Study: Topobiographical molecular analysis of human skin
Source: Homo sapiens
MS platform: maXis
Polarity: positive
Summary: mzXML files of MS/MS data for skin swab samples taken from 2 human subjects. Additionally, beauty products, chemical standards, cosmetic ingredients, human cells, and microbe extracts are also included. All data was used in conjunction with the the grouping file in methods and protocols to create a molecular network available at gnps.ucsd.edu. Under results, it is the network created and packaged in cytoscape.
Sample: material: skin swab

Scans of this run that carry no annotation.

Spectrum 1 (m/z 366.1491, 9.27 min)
{124.950, 223}
{139.071, 223}
{141.121, 235}
{180.055, 235}
{243.099, 999}
{245.118, 223}
{290.221, 259}
{293.312, 235}
{299.972, 235}
{300.296, 223}
{357.942, 223}
{363.171, 259}
{364.247, 223}

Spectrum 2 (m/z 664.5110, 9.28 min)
{101.095, 23}
{115.113, 26}
{117.090, 25}
{143.106, 35}
{173.153, 52}
{175.131, 24}
{233.176, 46}
{269.240, 29}
{289.237, 34}
{328.258, 26}
{429.286, 19}
{597.956, 22}
{655.996, 118}
{656.500, 50}
{656.995, 39}
{657.504, 20}
{658.483, 32}
{658.980, 34}
{661.445, 20}
{661.597, 27}
{662.497, 34}
{664.510, 999}

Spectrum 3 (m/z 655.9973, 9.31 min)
{117.092, 213}
{173.153, 544}
{214.153, 174}
{231.196, 595}
{233.177, 528}
{243.171, 292}
{269.718, 584}
{279.167, 168}
{298.738, 225}
{327.760, 157}
{336.759, 157}
{338.108, 337}
{365.136, 241}
{384.289, 191}
{385.804, 230}
{401.229, 180}
{429.275, 157}
{497.422, 191}
{639.594, 185}
{652.528, 168}
{653.523, 241}
{655.996, 999}

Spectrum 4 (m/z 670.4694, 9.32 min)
{115.112, 43}
{116.115, 29}
{173.155, 73}
{231.190, 21}
{272.198, 27}
{301.724, 21}
{369.260, 27}
{371.234, 22}
{388.785, 21}
{487.319, 22}
{658.476, 58}
{658.977, 34}
{659.984, 25}
{666.987, 601}
{667.128, 21}
{667.490, 999}
{667.573, 21}
{667.991, 473}
{668.247, 20}
{668.487, 119}
{670.467, 215}

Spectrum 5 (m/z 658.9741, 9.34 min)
{115.113, 324}
{117.091, 312}
{159.139, 164}
{173.154, 875}
{175.131, 164}
{214.158, 316}
{231.196, 587}
{233.176, 316}
{241.203, 336}
{269.243, 208}
{269.719, 404}
{283.260, 156}
{289.238, 164}
{298.741, 368}
{327.759, 208}
{349.264, 148}
{405.321, 256}
{463.361, 152}
{655.995, 999}
{656.496, 763}
{656.999, 352}
{658.973, 483}

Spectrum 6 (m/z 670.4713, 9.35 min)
{115.112, 43}
{173.152, 109}
{214.155, 38}
{243.174, 23}
{272.701, 23}
{279.236, 21}
{301.213, 32}
{429.282, 23}
{658.474, 30}
{658.977, 52}
{659.463, 33}
{659.959, 33}
{666.987, 729}
{667.489, 999}
{667.989, 542}
{668.493, 125}
{670.469, 210}

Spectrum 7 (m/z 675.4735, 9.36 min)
{107.081, 77}
{115.057, 84}
{123.121, 95}
{151.147, 95}
{210.073, 95}
{235.163, 77}
{243.173, 88}
{256.264, 81}
{283.265, 119}
{337.104, 582}
{338.111, 95}
{365.094, 98}
{365.135, 999}
{366.138, 133}
{395.373, 109}
{667.472, 81}
{667.863, 105}
{671.469, 77}
{672.508, 144}
{672.578, 137}
{673.857, 91}
{675.476, 322}

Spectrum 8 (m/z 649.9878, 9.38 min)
{107.969, 36}
{112.087, 38}
{116.115, 39}
{117.090, 57}
{232.199, 58}
{247.135, 38}
{266.193, 36}
{269.724, 46}
{316.195, 44}
{333.239, 35}
{337.104, 999}
{338.108, 154}
{371.232, 41}
{415.329, 38}
{462.361, 35}
{634.666, 35}
{640.978, 47}
{646.542, 90}
{647.427, 72}
{647.497, 108}
{647.535, 41}
{649.988, 262}

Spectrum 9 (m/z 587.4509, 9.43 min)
{107.969, 62}
{110.102, 67}
{112.087, 111}
{117.093, 97}
{141.114, 999}
{142.111, 95}
{175.137, 67}
{185.084, 65}
{247.820, 73}
{253.844, 73}
{281.247, 86}
{283.260, 122}
{284.253, 67}
{293.897, 67}
{305.872, 73}
{311.283, 67}
{331.308, 65}
{365.132, 76}
{407.316, 62}
{446.669, 65}
{466.311, 67}
{585.445, 140}

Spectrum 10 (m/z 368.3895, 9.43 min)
{196.867, 62}
{238.971, 62}
{243.102, 59}
{265.146, 74}
{271.206, 59}
{331.239, 59}
{365.132, 65}
{366.140, 999}
{368.391, 312}

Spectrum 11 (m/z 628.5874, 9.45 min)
{91.049, 78}
{111.084, 93}
{115.112, 78}
{181.123, 89}
{185.135, 82}
{211.172, 93}
{237.225, 82}
{279.235, 115}
{281.246, 999}
{282.249, 267}
{310.283, 82}
{367.240, 85}
{371.105, 126}
{371.343, 93}
{375.350, 82}
{415.243, 78}
{468.374, 78}
{563.482, 93}
{611.565, 145}
{613.575, 100}
{626.479, 97}
{628.586, 175}

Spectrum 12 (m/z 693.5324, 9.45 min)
{173.152, 114}
{199.172, 90}
{225.048, 90}
{281.244, 142}
{290.292, 90}
{293.195, 90}
{295.232, 90}
{310.300, 87}
{337.094, 87}
{381.137, 102}
{393.267, 87}
{413.252, 90}
{475.839, 94}
{637.976, 122}
{685.008, 157}
{685.507, 106}
{689.544, 122}
{691.450, 130}
{691.513, 216}
{691.563, 102}
{691.887, 110}
{693.526, 999}

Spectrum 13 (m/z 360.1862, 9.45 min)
{105.034, 467}
{106.036, 96}
{163.075, 999}
{164.079, 161}
{166.082, 40}
{221.119, 29}
{237.155, 26}
{243.058, 27}
{327.228, 33}
{358.227, 33}
{358.265, 27}

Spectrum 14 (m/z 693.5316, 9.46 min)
{117.092, 50}
{173.155, 69}
{175.132, 107}
{231.195, 58}
{234.180, 48}
{247.029, 46}
{269.721, 43}
{289.232, 46}
{291.216, 61}
{301.154, 45}
{307.195, 43}
{307.258, 45}
{327.768, 45}
{351.221, 50}
{359.226, 58}
{359.267, 45}
{685.015, 150}
{685.515, 84}
{686.047, 46}
{689.080, 58}
{692.030, 50}
{693.533, 999}

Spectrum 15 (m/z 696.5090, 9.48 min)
{115.111, 221}
{117.092, 70}
{173.153, 243}
{175.135, 103}
{231.198, 63}
{233.178, 83}
{289.245, 47}
{309.276, 57}
{429.282, 52}
{511.260, 86}
{551.331, 62}
{623.386, 97}
{624.399, 51}
{679.453, 157}
{680.446, 92}
{685.013, 67}
{685.529, 59}
{693.424, 52}
{693.530, 999}
{694.033, 616}
{694.536, 305}
{696.511, 526}

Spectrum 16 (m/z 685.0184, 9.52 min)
{115.112, 154}
{173.153, 300}
{174.157, 159}
{214.156, 128}
{231.195, 178}
{250.208, 165}
{269.716, 125}
{270.221, 101}
{272.196, 122}
{289.238, 175}
{291.218, 112}
{298.740, 114}
{299.241, 215}
{301.216, 135}
{327.756, 141}
{328.263, 112}
{385.812, 85}
{463.378, 85}
{681.480, 104}
{681.990, 96}
{682.840, 120}
{685.014, 999}

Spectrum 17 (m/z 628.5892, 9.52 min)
{99.045, 88}
{121.104, 95}
{155.180, 81}
{215.146, 81}
{239.202, 84}
{253.216, 95}
{265.150, 78}
{270.980, 81}
{279.225, 203}
{281.247, 999}
{282.250, 196}
{283.257, 95}
{299.239, 84}
{301.182, 81}
{313.309, 192}
{335.873, 84}
{357.339, 84}
{611.569, 162}
{612.574, 213}
{613.563, 98}
{624.569, 95}
{628.587, 287}

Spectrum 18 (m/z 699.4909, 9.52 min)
{115.113, 50}
{173.152, 35}
{214.155, 46}
{243.176, 24}
{272.195, 29}
{309.274, 42}
{311.230, 36}
{311.295, 29}
{359.263, 25}
{371.239, 23}
{429.302, 27}
{445.305, 23}
{485.345, 23}
{621.422, 25}
{687.503, 28}
{696.010, 619}
{696.421, 28}
{696.510, 999}
{697.012, 528}
{697.510, 219}
{697.614, 23}
{699.488, 246}

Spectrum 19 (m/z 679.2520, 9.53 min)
{117.094, 66}
{135.112, 63}
{173.152, 81}
{214.153, 68}
{233.168, 96}
{297.861, 68}
{327.755, 66}
{337.104, 589}
{338.114, 172}
{339.103, 66}
{365.136, 999}
{366.138, 351}
{379.233, 111}
{383.141, 149}
{439.201, 68}
{531.781, 66}
{597.971, 66}
{621.413, 78}
{663.458, 149}
{663.565, 76}
{676.528, 83}
{677.515, 78}

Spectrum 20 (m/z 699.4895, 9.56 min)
{115.112, 29}
{117.091, 23}
{173.154, 52}
{185.133, 29}
{231.199, 41}
{233.172, 22}
{272.197, 23}
{301.221, 22}
{309.273, 57}
{687.492, 67}
{687.998, 41}
{696.007, 899}
{696.510, 999}
{697.013, 469}
{697.513, 230}
{697.683, 26}
{699.490, 313}

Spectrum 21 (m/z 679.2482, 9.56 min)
{87.042, 42}
{117.092, 85}
{173.152, 53}
{232.188, 85}
{233.172, 47}
{234.188, 50}
{289.229, 61}
{319.768, 38}
{337.105, 484}
{338.109, 130}
{349.259, 45}
{365.135, 999}
{366.137, 362}
{367.141, 57}
{403.369, 38}
{495.266, 121}
{523.405, 43}
{543.384, 52}
{675.492, 43}
{676.003, 38}
{676.150, 47}
{676.529, 42}

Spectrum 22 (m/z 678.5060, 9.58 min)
{109.098, 40}
{115.111, 32}
{117.091, 64}
{141.114, 49}
{173.154, 62}
{195.002, 33}
{241.205, 32}
{270.882, 33}
{286.194, 36}
{337.104, 569}
{338.110, 102}
{361.252, 34}
{365.135, 999}
{366.140, 349}
{367.143, 38}
{661.982, 34}
{663.456, 85}
{664.457, 53}
{675.473, 37}
{675.513, 94}
{675.638, 33}
{678.505, 208}

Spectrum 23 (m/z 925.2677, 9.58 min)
{223.061, 41}
{225.046, 41}
{229.922, 72}
{236.959, 43}
{247.931, 40}
{256.969, 45}
{281.053, 79}
{319.930, 42}
{321.931, 129}
{355.061, 49}
{371.099, 52}
{431.945, 51}
{433.942, 84}
{453.946, 52}
{545.957, 120}
{563.950, 60}
{565.971, 79}
{657.964, 81}
{677.974, 113}
{789.991, 154}
{922.009, 999}
{923.009, 387}

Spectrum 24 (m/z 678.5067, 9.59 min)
{117.090, 34}
{173.154, 48}
{203.168, 29}
{233.172, 35}
{243.104, 35}
{262.192, 44}
{287.143, 29}
{308.274, 33}
{337.105, 443}
{338.106, 107}
{339.118, 37}
{345.821, 29}
{365.136, 999}
{366.139, 304}
{474.366, 30}
{551.323, 33}
{607.406, 29}
{663.442, 90}
{675.514, 48}
{676.162, 28}
{676.657, 30}
{678.509, 346}

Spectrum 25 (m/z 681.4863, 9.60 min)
{115.108, 76}
{117.089, 66}
{173.153, 115}
{231.195, 76}
{233.175, 72}
{298.740, 105}
{327.759, 78}
{337.104, 687}
{338.107, 181}
{365.135, 999}
{366.139, 452}
{367.142, 88}
{495.272, 88}
{551.334, 66}
{552.328, 68}
{607.392, 64}
{663.458, 90}
{678.498, 334}
{679.005, 157}
{679.498, 123}
{679.508, 68}
{679.537, 115}

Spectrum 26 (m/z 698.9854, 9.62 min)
{115.076, 34}
{115.111, 41}
{173.154, 70}
{231.194, 60}
{243.176, 38}
{269.734, 28}
{289.234, 36}
{309.278, 90}
{310.281, 32}
{429.281, 36}
{485.343, 31}
{543.372, 27}
{679.470, 30}
{687.488, 37}
{695.030, 54}
{695.537, 65}
{695.684, 41}
{696.009, 877}
{696.509, 999}
{696.727, 38}
{697.014, 474}
{698.986, 511}

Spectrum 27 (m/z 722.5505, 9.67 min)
{98.916, 95}
{117.091, 149}
{173.151, 141}
{176.144, 92}
{250.907, 95}
{284.254, 103}
{307.265, 122}
{308.273, 118}
{337.110, 126}
{365.128, 118}
{380.945, 95}
{683.561, 95}
{705.492, 95}
{706.617, 95}
{714.552, 95}
{715.859, 111}
{718.611, 122}
{719.621, 111}
{719.877, 103}
{720.554, 145}
{720.622, 191}
{722.551, 999}

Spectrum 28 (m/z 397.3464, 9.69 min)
{95.085, 54}
{112.086, 75}
{117.079, 56}
{129.081, 54}
{132.985, 54}
{141.114, 59}
{155.046, 51}
{156.986, 54}
{157.100, 56}
{158.960, 54}
{160.085, 56}
{160.982, 56}
{161.095, 54}
{167.086, 62}
{185.130, 64}
{227.198, 59}
{265.146, 54}
{340.168, 59}
{377.333, 54}
{395.233, 56}
{395.357, 56}
{397.346, 999}

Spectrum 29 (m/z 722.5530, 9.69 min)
{115.114, 250}
{117.091, 265}
{119.086, 115}
{173.156, 125}
{175.134, 78}
{233.175, 87}
{243.176, 87}
{269.725, 156}
{307.256, 175}
{308.262, 84}
{349.266, 81}
{408.276, 81}
{445.307, 78}
{714.541, 106}
{718.616, 112}
{719.525, 97}
{719.626, 115}
{719.878, 140}
{720.196, 112}
{720.540, 140}
{720.586, 84}
{722.551, 999}

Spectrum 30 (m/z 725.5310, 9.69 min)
{117.092, 137}
{166.095, 103}
{173.153, 189}
{175.135, 100}
{214.150, 82}
{233.174, 100}
{241.202, 82}
{301.718, 89}
{337.106, 82}
{359.256, 89}
{414.818, 86}
{714.046, 192}
{715.022, 113}
{721.652, 86}
{722.315, 120}
{722.550, 968}
{722.618, 110}
{723.053, 999}
{723.202, 124}
{723.428, 86}
{723.553, 591}
{725.525, 721}

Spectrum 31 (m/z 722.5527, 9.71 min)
{115.112, 90}
{117.090, 106}
{173.154, 112}
{175.131, 35}
{209.114, 34}
{233.172, 91}
{234.176, 59}
{307.263, 34}
{337.104, 34}
{371.238, 37}
{425.311, 40}
{477.537, 44}
{563.370, 48}
{714.036, 51}
{714.531, 69}
{714.881, 37}
{715.544, 46}
{715.862, 40}
{716.514, 42}
{720.545, 51}
{720.895, 40}
{722.548, 999}

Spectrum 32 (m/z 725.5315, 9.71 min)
{117.090, 100}
{173.155, 52}
{174.156, 55}
{175.133, 115}
{231.191, 50}
{233.174, 61}
{309.279, 56}
{337.103, 121}
{338.109, 67}
{347.274, 55}
{369.254, 60}
{427.302, 119}
{619.451, 58}
{714.034, 107}
{715.052, 72}
{721.551, 71}
{721.868, 55}
{722.550, 889}
{723.054, 999}
{723.342, 53}
{723.553, 665}
{725.529, 695}

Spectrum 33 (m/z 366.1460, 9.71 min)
{107.071, 512}
{129.986, 435}
{133.104, 615}
{135.114, 615}
{189.051, 487}
{223.167, 487}
{243.101, 820}
{244.098, 999}
{245.102, 487}
{249.077, 512}
{250.938, 487}
{364.050, 640}
{364.312, 487}

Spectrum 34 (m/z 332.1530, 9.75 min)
{88.976, 44}
{105.034, 317}
{122.110, 42}
{123.079, 42}
{149.060, 999}
{150.061, 101}
{151.074, 40}
{209.108, 39}
{209.115, 29}
{252.165, 37}
{275.189, 35}
{280.205, 40}

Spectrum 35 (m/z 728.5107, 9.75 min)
{115.111, 103}
{117.093, 47}
{173.153, 46}
{295.262, 35}
{309.279, 38}
{330.240, 54}
{330.741, 31}
{337.108, 48}
{347.272, 54}
{359.262, 79}
{369.257, 61}
{428.307, 46}
{543.383, 32}
{544.381, 36}
{545.360, 44}
{717.013, 38}
{725.030, 622}
{725.464, 32}
{725.532, 999}
{726.033, 622}
{726.531, 267}
{728.514, 203}

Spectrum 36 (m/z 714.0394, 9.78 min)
{117.088, 176}
{173.155, 613}
{175.138, 156}
{214.165, 203}
{269.721, 187}
{289.238, 207}
{298.735, 234}
{299.241, 281}
{327.763, 230}
{347.280, 164}
{377.208, 144}
{378.206, 144}
{385.806, 160}
{386.299, 160}
{576.499, 156}
{711.015, 215}
{711.224, 133}
{711.560, 183}
{711.611, 160}
{712.424, 144}
{712.488, 242}
{714.037, 999}

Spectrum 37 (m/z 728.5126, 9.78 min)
{115.115, 40}
{173.154, 75}
{174.157, 36}
{179.146, 26}
{231.198, 31}
{272.197, 42}
{301.217, 25}
{308.901, 25}
{309.282, 30}
{337.104, 35}
{371.235, 41}
{430.287, 29}
{487.325, 35}
{501.336, 26}
{716.512, 26}
{724.548, 43}
{725.028, 853}
{725.530, 999}
{726.031, 560}
{726.138, 35}
{726.529, 243}
{728.510, 360}

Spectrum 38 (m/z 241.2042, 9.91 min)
{91.056, 56}
{114.959, 49}
{123.116, 89}
{129.020, 58}
{142.948, 43}
{143.998, 87}
{156.888, 41}
{158.156, 41}
{161.970, 45}
{163.070, 41}
{174.963, 41}
{176.944, 41}
{198.941, 60}
{199.953, 43}
{201.971, 47}
{210.921, 45}
{216.879, 54}
{226.183, 56}
{228.930, 43}
{233.942, 66}
{236.971, 43}
{241.204, 999}
